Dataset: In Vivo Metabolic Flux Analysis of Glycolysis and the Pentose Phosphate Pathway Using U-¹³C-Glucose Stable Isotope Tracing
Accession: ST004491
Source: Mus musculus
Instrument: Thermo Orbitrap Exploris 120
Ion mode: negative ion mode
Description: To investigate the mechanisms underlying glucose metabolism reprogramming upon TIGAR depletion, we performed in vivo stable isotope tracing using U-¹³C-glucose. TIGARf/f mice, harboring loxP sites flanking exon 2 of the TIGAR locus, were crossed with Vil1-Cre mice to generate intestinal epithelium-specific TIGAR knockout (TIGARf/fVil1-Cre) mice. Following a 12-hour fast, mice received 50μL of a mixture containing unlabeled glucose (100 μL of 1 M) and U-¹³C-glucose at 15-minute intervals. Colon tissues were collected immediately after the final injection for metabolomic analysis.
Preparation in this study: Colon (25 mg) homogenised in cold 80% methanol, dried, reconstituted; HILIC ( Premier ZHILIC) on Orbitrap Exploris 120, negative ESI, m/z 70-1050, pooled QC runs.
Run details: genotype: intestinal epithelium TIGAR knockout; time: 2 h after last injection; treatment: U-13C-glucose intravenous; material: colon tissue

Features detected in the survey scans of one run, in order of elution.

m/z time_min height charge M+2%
134.8946 0.02 2.0e6 - -
168.9893 0.02 1.2e6 - -
112.0517 0.03 4.6e5 - -
117.9286 0.05 1.5e6 - -
141.0169 0.05 3.6e5 - -
73.0295 0.05 4.6e5 - -
161.9136 0.06 3.6e5 - -
201.0255 0.06 2.9e5 - -
114.9341 0.06 6.6e5 - -
112.0517 0.06 4.9e5 - -
117.9287 0.06 1.4e6 - -
158.9391 0.07 1.6e6 - -
134.8948 0.08 1.8e6 - -
168.9894 0.08 1.2e6 - -
118.9269 0.09 3.3e5 - -
114.9493 0.09 2.6e5 - -
160.9361 0.10 3.6e5 - -
159.9392 0.10 3.2e5 - -
161.9136 0.11 3.7e5 - -
199.8510 0.11 2.4e5 - -
160.9360 0.12 3.8e5 - -
117.9287 0.13 1.4e6 - -
73.0295 0.13 4.7e5 - -
161.9136 0.13 3.3e5 - -
191.9838 0.13 3.1e5 - -
114.9341 0.15 6.4e5 - -
168.9893 0.15 1.1e6 - -
160.9355 0.16 4.8e5 - -
161.9136 0.16 3.8e5 - -
211.9193 0.17 3.3e5 - -
202.0788 0.18 3.3e5 - -
159.9392 0.18 3.0e5 - -
117.9287 0.19 1.4e6 - -
118.9269 0.19 3.3e5 - -
211.9193 0.20 3.3e5 - -
159.9392 0.21 3.1e5 1 -
114.9493 0.21 2.6e5 - -
168.9893 0.22 1.1e6 - -
117.9287 0.27 1.3e6 - -
201.0255 0.27 3.4e5 - -
160.9355 0.28 4.7e5 - -
161.9136 0.28 3.4e5 - -
168.9894 0.29 1.1e6 - -
141.0169 0.29 3.9e5 - -
118.9269 0.29 3.6e5 - -
117.9287 0.30 1.4e6 - -
118.9265 0.30 3.3e5 - -
172.9579 0.31 2.7e5 - -
161.9136 0.32 3.8e5 - -
160.9355 0.33 6.0e5 - -
773.5876 0.33 4.0e5 1 20
661.4391 0.33 1.2e6 1 10
655.4215 0.33 1.1e6 1 11
915.5990 0.33 8.7e5 1 20
703.5519 0.33 4.5e5 1 -
675.5206 0.33 4.4e5 1 -
723.1783 0.33 4.3e5 - -
605.3762 0.33 2.3e5 - -
555.3843 0.33 2.2e5 1 -
443.2474 0.34 2.0e6 1 9
407.2954 0.34 1.6e6 1 -
659.1659 0.34 6.1e5 1 -
585.3289 0.34 5.4e5 1 -
409.3110 0.34 5.1e5 1 -
531.1411 0.34 4.2e5 - -
201.0255 0.34 3.9e5 - -
851.2033 0.34 2.7e5 1 -
350.2701 0.34 2.3e5 - -
611.1485 0.34 2.3e5 - -
236.9713 0.34 1.1e6 - -
165.0408 0.34 5.9e5 - -
595.1535 0.34 5.9e5 - -
191.9838 0.34 4.4e5 - -
441.3222 0.34 3.6e5 - -
339.2329 0.34 3.6e5 - -
534.2626 0.34 3.5e5 1 -
555.2856 0.34 3.2e5 - -
199.8510 0.34 3.2e5 - -
280.0476 0.34 3.1e5 - -
463.3057 0.34 3.1e5 - -
461.3635 0.34 2.8e5 - -
149.0096 0.34 2.8e5 - -
571.2135 0.34 2.5e5 - -
117.9287 0.35 2.0e6 - -
415.3064 0.35 1.5e6 1 -
848.5342 0.35 1.5e6 1 -
917.4275 0.35 1.4e6 1 -
413.2908 0.35 1.3e6 1 -
434.2660 0.35 1.3e6 - -
941.4269 0.35 1.3e6 1 -
943.4428 0.35 1.2e6 1 -
114.9341 0.35 9.1e5 - -
461.2910 0.35 8.9e5 - -
91.0220 0.35 6.3e5 - -
349.0227 0.35 5.8e5 - -
321.0279 0.35 5.6e5 - -
846.5365 0.35 5.3e5 1 -
723.5933 0.35 5.2e5 1 -
73.0295 0.35 5.0e5 - -
871.5468 0.35 4.7e5 - -
